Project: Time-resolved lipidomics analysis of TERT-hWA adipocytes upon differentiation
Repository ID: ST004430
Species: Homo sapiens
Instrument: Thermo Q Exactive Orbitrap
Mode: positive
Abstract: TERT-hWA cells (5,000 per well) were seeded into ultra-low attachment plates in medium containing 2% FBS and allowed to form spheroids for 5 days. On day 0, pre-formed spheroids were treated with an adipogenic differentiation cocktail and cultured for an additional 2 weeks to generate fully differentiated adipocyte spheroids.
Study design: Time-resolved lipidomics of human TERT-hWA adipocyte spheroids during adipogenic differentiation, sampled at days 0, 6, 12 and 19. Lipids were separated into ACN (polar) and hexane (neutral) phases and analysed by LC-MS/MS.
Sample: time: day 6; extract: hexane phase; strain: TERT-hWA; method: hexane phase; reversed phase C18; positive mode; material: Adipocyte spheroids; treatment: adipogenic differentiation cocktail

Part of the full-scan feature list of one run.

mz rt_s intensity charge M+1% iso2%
257.2114 111 2.5e4 - - -
254.1966 111 2.2e4 - - -
292.1506 111 2.0e4 - - -
388.3426 111 1.9e4 - - -
410.7829 111 1.8e4 - - -
256.3002 111 1.8e4 - - -
299.2584 111 1.7e4 - - -
306.1914 111 1.6e4 - - -
346.0097 111 1.5e4 - - -
820.6000 113 1.9e5 1 49 -
444.3093 113 1.9e5 - - -
278.8936 113 9.4e4 - - -
281.1730 113 9.0e4 - - -
276.2173 113 6.1e4 - - -
318.1663 113 2.9e4 - - -
404.8203 113 2.9e4 - - -
286.8341 113 2.7e4 - - -
491.3749 113 2.4e4 - - -
481.3571 113 2.1e4 - - -
274.8083 113 2.0e4 - - -
587.3670 113 1.8e4 - - -
281.8430 113 1.8e4 - - -
285.2427 113 1.7e4 - - -
394.2592 113 1.7e4 - - -
394.8105 113 1.6e4 - - -
273.1851 116 1.2e5 - - -
658.4746 116 9.3e4 1 33 -
397.3040 116 7.9e4 - - -
318.2431 116 6.4e4 - - -
336.1956 116 4.9e4 - - -
488.3590 116 3.2e4 - - -
430.3172 116 2.7e4 - - -
396.3327 116 2.7e4 - - -
532.3852 116 1.9e4 - - -
283.8901 116 1.3e4 - - -
386.2906 118 1.5e5 1 27 -
570.4222 118 1.4e5 1 32 -
614.4482 118 1.1e5 1 41 -
275.2373 118 4.3e4 - - -
338.3056 118 4.0e4 - - -
280.8906 118 3.0e4 - - -
300.8225 118 2.6e4 - - -
256.0933 118 1.5e4 - - -
277.2163 121 5.5e4 - - -
352.3064 121 4.8e4 - - -
444.3325 121 3.8e4 - - -
372.3110 121 3.7e4 - - -
810.5590 121 2.6e4 - - -
402.3584 121 1.9e4 - - -
299.3506 121 1.7e4 - - -
310.2744 121 1.6e4 - - -
526.3959 124 2.0e5 1 25 -
400.3069 124 4.2e4 - - -
766.5320 124 4.0e4 - - -
323.1903 124 2.2e4 - - -
309.2835 124 2.2e4 - - -
672.5263 124 2.1e4 - - -
356.3162 124 1.7e4 - - -
322.2954 127 9.5e4 - - -
722.5057 127 8.2e4 1 47 -
291.1957 127 6.2e4 - - -
293.1746 127 3.5e4 - - -
404.8392 127 2.5e4 - - -
256.1909 127 1.8e4 - - -
510.4010 127 1.7e4 - - -
360.2381 127 1.7e4 - - -
338.2175 127 1.6e4 - - -
316.2039 129 2.4e5 - - -
390.2854 129 1.6e5 - - -
678.4795 129 1.6e5 1 37 -
264.2536 129 1.1e5 - - -
389.1121 129 9.0e4 1 25 -
362.2539 129 6.6e4 - - -
284.2223 129 6.5e4 - - -
367.2095 129 5.5e4 - - -
466.3747 129 5.1e4 - - -
368.2799 132 1.9e5 - - -
434.1703 132 1.6e5 1 30 15
374.2693 132 1.6e5 - - -
376.2697 132 1.5e5 - - -
261.2427 132 1.5e5 1 16 -
348.2383 132 1.4e5 - - -
340.2486 132 1.4e5 - - -
329.2113 132 1.2e5 - - -
278.2692 132 8.7e4 - - -
374.2901 132 7.0e4 - - -
267.1596 132 6.4e4 - - -
253.2161 132 3.7e4 - - -
297.0828 132 3.2e4 - - -
411.0943 132 3.1e4 - - -
406.1387 132 2.6e4 - - -
516.3539 132 2.4e4 - - -
338.8490 132 2.4e4 - - -
298.2744 132 2.2e4 - - -
271.2270 132 2.1e4 - - -
586.4537 132 2.0e4 - - -
358.7810 132 2.0e4 - - -
344.7928 132 1.7e4 - - -
422.3481 135 1.2e5 1 28 -
376.2846 135 3.2e4 - - -
259.1233 135 3.0e4 - - -
283.2260 135 3.0e4 - - -
348.1405 135 2.1e4 - - -
283.1493 135 1.9e4 - - -
425.2150 138 2.4e5 - - -
378.3217 138 1.6e5 1 18 -
350.2905 138 7.4e4 - - -
672.4898 138 4.7e4 - - -
498.4008 138 2.7e4 - - -
412.7806 138 1.9e4 - - -
412.3063 138 1.8e4 - - -
336.8517 140 3.7e4 - - -
284.8378 140 3.5e4 - - -
362.8661 140 3.5e4 - - -
536.1664 140 2.8e4 - - -
290.1349 140 2.8e4 - - -
355.2456 140 2.4e4 - - -
396.8077 140 1.6e4 - - -
530.4057 143 1.3e5 1 31 -
287.2220 143 1.2e5 - - -
323.2217 143 8.7e4 - - -
628.4636 143 7.8e4 - - -
318.2640 143 6.4e4 - - -
429.3190 143 6.0e4 - - -
334.2952 143 4.9e4 - - -
407.3372 143 4.5e4 - - -
333.2839 143 2.9e4 - - -
454.3746 143 2.7e4 - - -
294.8784 143 2.6e4 - - -
432.8383 143 1.8e4 - - -
406.8367 143 1.8e4 - - -
281.8431 143 1.7e4 - - -
584.4377 146 1.0e5 - - -
378.2853 146 8.9e4 - - -
294.8660 146 7.6e4 - - -
307.1907 146 4.6e4 - - -
463.3034 146 4.4e4 - - -
441.3206 146 3.2e4 - - -
507.3305 146 2.6e4 - - -
406.3169 146 2.3e4 - - -
410.3480 146 1.9e4 - - -
436.7976 146 1.9e4 - - -
293.2477 148 3.0e4 - - -
305.2519 148 2.6e4 - - -
273.2247 148 2.5e4 - - -
376.3424 148 2.5e4 - - -
394.2591 148 1.9e4 - - -
535.4014 148 1.9e4 - - -
543.3414 148 1.8e4 - - -
261.1098 148 1.7e4 - - -
340.2487 151 2.4e5 - - -
540.4117 151 1.6e5 - - -
397.2951 151 1.5e5 - - -
419.2773 151 6.2e4 - - -
309.2043 151 5.5e4 - - -
368.3165 151 5.0e4 - - -
341.2665 151 4.9e4 - - -
396.3116 151 4.5e4 - - -
353.2683 151 4.2e4 - - -
291.2318 151 4.1e4 - - -
348.2749 151 3.7e4 - - -
270.8618 151 1.6e4 - - -
308.2223 154 1.3e5 - - -
480.3538 154 8.1e4 - - -
311.2214 154 6.4e4 - - -
265.1804 154 5.2e4 - - -
289.2377 154 5.2e4 - - -
560.4166 154 2.4e4 - - -
322.8115 154 2.1e4 - - -
496.3852 157 2.0e5 1 25 -
375.2509 157 6.8e4 - - -
346.8805 157 4.8e4 - - -
306.2643 157 4.7e4 - - -
352.2486 157 4.3e4 - - -
530.3696 157 3.7e4 - - -
733.5515 157 3.2e4 - - -
296.8629 157 2.4e4 - - -
454.3286 157 1.7e4 - - -
354.3006 159 2.2e5 1 23 -
360.2300 159 2.1e5 - - -
326.2693 159 1.7e5 1 24 -
331.2244 159 1.4e5 - - -
688.5214 159 1.1e5 1 35 -
444.3237 159 8.7e4 - - -
285.2427 159 3.9e4 - - -
302.2693 159 2.4e4 - - -
570.4234 159 2.1e4 - - -
267.2320 159 2.0e4 - - -
644.4953 162 1.4e5 - - -
342.3006 162 6.5e4 - - -
486.3434 162 6.1e4 - - -
702.5374 162 3.8e4 - - -
311.2948 162 3.4e4 - - -
336.2383 162 2.0e4 - - -
264.8527 162 1.9e4 - - -
305.2466 162 1.9e4 - - -
329.3247 162 1.6e4 - - -
452.3585 165 2.3e5 1 27 -
356.3527 165 6.4e4 - - -
422.8092 165 1.9e4 - - -
600.4690 167 2.1e5 1 34 -
414.1835 167 1.7e5 - - -
658.5112 167 7.1e4 1 38 -
472.3641 167 6.2e4 - - -
283.1905 167 2.8e4 - - -
470.3495 167 2.4e4 - - -
309.2419 167 2.3e4 - - -
442.3173 170 6.3e4 - - -
438.3439 170 3.9e4 - - -
418.3535 170 3.2e4 - - -
354.8219 170 2.3e4 - - -
629.3703 170 2.2e4 - - -
372.3111 170 2.0e4 - - -
402.3222 170 1.5e4 - - -
321.2425 173 7.2e4 - - -
428.3378 173 5.3e4 - - -
436.3640 173 4.7e4 - - -
378.3007 173 4.2e4 - - -
615.4880 173 4.1e4 - - -
380.1989 173 2.3e4 - - -
472.8270 173 2.0e4 - - -
368.2652 173 1.7e4 - - -
360.2089 173 1.7e4 - - -
388.2708 175 1.3e5 - - -
648.4693 175 8.6e4 - - -
398.2907 175 7.1e4 - - -
412.3426 175 7.0e4 - - -
384.3113 175 6.1e4 - - -
415.1867 175 4.6e4 - - -
426.3230 175 3.6e4 - - -
281.1737 175 1.8e4 - - -
283.1758 175 1.7e4 - - -
252.0505 175 1.7e4 - - -
290.2330 175 1.6e4 - - -
510.4010 178 5.9e4 - - -
350.2909 178 2.2e4 - - -
430.3172 181 1.7e5 - - -
392.3375 181 8.1e4 - - -
544.3856 181 5.6e4 - - -
416.3016 181 3.6e4 - - -
372.3479 181 3.4e4 - - -
425.7714 181 1.7e4 - - -
604.4431 183 1.6e5 - - -
323.2219 183 1.1e5 - - -
386.2909 183 9.5e4 - - -
462.1473 183 2.4e4 - - -
390.7992 183 2.2e4 - - -
321.2062 183 2.1e4 - - -
364.8505 183 1.7e4 - - -
306.2432 186 1.2e5 - - -
466.3749 186 6.8e4 - - -
500.3593 186 6.8e4 - - -
450.3219 186 5.8e4 - - -
295.2633 186 2.1e4 - - -
378.8390 186 2.1e4 - - -
371.3164 186 1.7e4 - - -
303.2320 189 4.0e4 - - -
376.1910 189 3.3e4 - - -
445.1207 189 2.8e4 - - -
258.9804 189 1.8e4 - - -
285.2215 189 1.7e4 - - -
275.2007 189 1.5e4 - - -
266.1602 189 1.5e4 - - -
329.2454 191 2.5e5 1 23 -
480.1581 191 1.9e5 1 31 21
289.2528 191 1.6e5 - - -
463.1315 191 1.4e5 1 37 25
363.3108 191 1.3e5 - - -
320.2799 191 1.3e5 - - -
348.3112 191 1.1e5 - - -
336.2904 191 8.9e4 - - -
530.3697 191 7.4e4 - - -
313.2141 191 6.2e4 - - -
273.2214 191 5.4e4 - - -
303.2533 191 4.9e4 - - -
352.3215 191 3.2e4 - - -
485.1135 191 3.0e4 - - -
488.7988 191 2.3e4 - - -
297.0827 191 2.1e4 - - -
344.2280 194 3.9e4 - - -
396.3117 194 2.4e4 - - -
456.3327 197 1.0e5 - - -
422.3483 197 8.4e4 - - -
365.3462 197 8.4e4 - - -
358.2956 197 7.8e4 - - -
313.2376 197 6.2e4 - - -
307.8572 197 3.6e4 - - -
350.8221 197 3.0e4 - - -
341.2668 197 2.9e4 - - -
298.2378 197 2.5e4 - - -
272.1496 197 1.9e4 - - -
254.1966 197 1.8e4 - - -
283.8403 197 1.8e4 - - -
340.2123 197 1.8e4 - - -
256.1911 197 1.7e4 - - -
381.2252 199 2.3e5 - - -
253.1801 199 1.1e5 - - -
397.1993 199 1.1e5 - - -
432.3691 199 5.4e4 - - -
422.2905 199 4.1e4 - - -
444.2875 199 3.3e4 - - -
272.9447 199 2.6e4 - - -
408.7811 199 2.5e4 - - -
360.8506 199 2.2e4 - - -
307.2630 199 2.0e4 - - -
264.8528 199 1.9e4 - - -
356.3163 202 4.8e4 - - -
468.8157 202 3.2e4 - - -
430.3171 202 2.5e4 - - -
746.5631 202 2.2e4 - - -
418.3170 205 1.6e5 - - -
390.2856 205 1.3e5 - - -
311.2562 205 9.9e4 - - -
412.3064 205 7.8e4 - - -
422.8092 205 2.1e4 - - -
346.0099 205 2.0e4 - - -
448.3642 207 1.7e5 - - -
378.3218 207 9.5e4 - - -
500.3954 207 6.9e4 - - -
390.3007 207 5.9e4 - - -
359.2219 207 4.8e4 - - -
291.1955 207 3.6e4 - - -
430.3898 207 2.6e4 - - -
406.3531 207 2.4e4 - - -
401.4107 207 2.2e4 - - -
261.1100 207 2.2e4 - - -
492.3330 210 1.1e5 - - -
429.2630 210 7.4e4 - - -
446.3486 210 5.6e4 - - -
406.7847 210 3.3e4 - - -
521.3277 210 2.2e4 - - -
375.0669 210 2.2e4 - - -
368.8099 210 2.1e4 - - -
360.2093 210 1.7e4 - - -
342.3370 213 2.7e4 - - -
267.2321 213 1.7e4 - - -
333.3002 215 1.2e5 - - -
456.2305 215 1.0e5 1 24 -
271.0331 215 5.6e4 - - -
428.1993 215 3.6e4 - - -
466.4110 215 3.2e4 - - -
494.8305 215 2.9e4 - - -
492.8848 215 2.8e4 - - -
484.8013 215 2.4e4 - - -
436.3643 215 2.2e4 - - -
505.8634 215 2.0e4 - - -
335.2558 215 2.0e4 - - -
556.7859 215 1.7e4 - - -
375.1960 218 1.4e5 - - -
456.3690 218 8.9e4 - - -
368.2800 218 7.7e4 - - -
380.2799 218 7.2e4 - - -
335.2217 218 6.5e4 - - -
411.1726 218 5.6e4 - - -
396.3117 218 5.1e4 - - -
430.8412 218 5.0e4 - - -
402.3009 218 3.7e4 - - -
379.3616 218 3.2e4 - - -
344.3163 218 3.1e4 - - -
539.3200 218 3.0e4 - - -
343.2270 218 2.5e4 - - -
373.0699 218 2.4e4 - - -
389.2691 218 2.4e4 - - -
447.9048 218 2.1e4 - - -
604.7907 218 2.0e4 - - -
543.3411 218 1.8e4 - - -
513.8901 218 1.7e4 - - -
334.2953 221 4.2e4 - - -
402.3584 221 3.0e4 - - -
394.2963 221 2.4e4 - - -
469.3621 221 2.3e4 - - -
557.9162 221 2.2e4 - - -
460.7837 221 2.2e4 - - -
347.3159 221 2.1e4 - - -
372.3477 221 2.0e4 - - -
550.8443 221 1.9e4 - - -
370.3687 221 1.8e4 - - -
395.3566 223 9.1e4 - - -
422.3847 223 8.5e4 - - -
362.3270 223 2.9e4 - - -
614.8197 223 2.7e4 - - -
269.0747 223 2.6e4 - - -
257.1904 223 2.6e4 - - -
303.2722 223 2.5e4 - - -
418.8101 223 2.3e4 - - -
331.2028 223 2.1e4 - - -
476.3173 226 1.2e5 - - -
351.0998 226 4.3e4 - - -
416.3740 226 3.1e4 - - -
388.2543 226 2.4e4 - - -
576.8453 226 2.0e4 - - -
716.5529 228 4.6e4 - - -
374.3271 228 4.1e4 - - -
490.8698 228 2.9e4 - - -
379.9170 228 2.7e4 - - -
672.5258 231 9.0e4 - - -
412.3429 231 8.3e4 - - -
414.8682 231 5.1e4 - - -
420.8120 231 3.3e4 - - -
299.2583 231 2.5e4 - - -
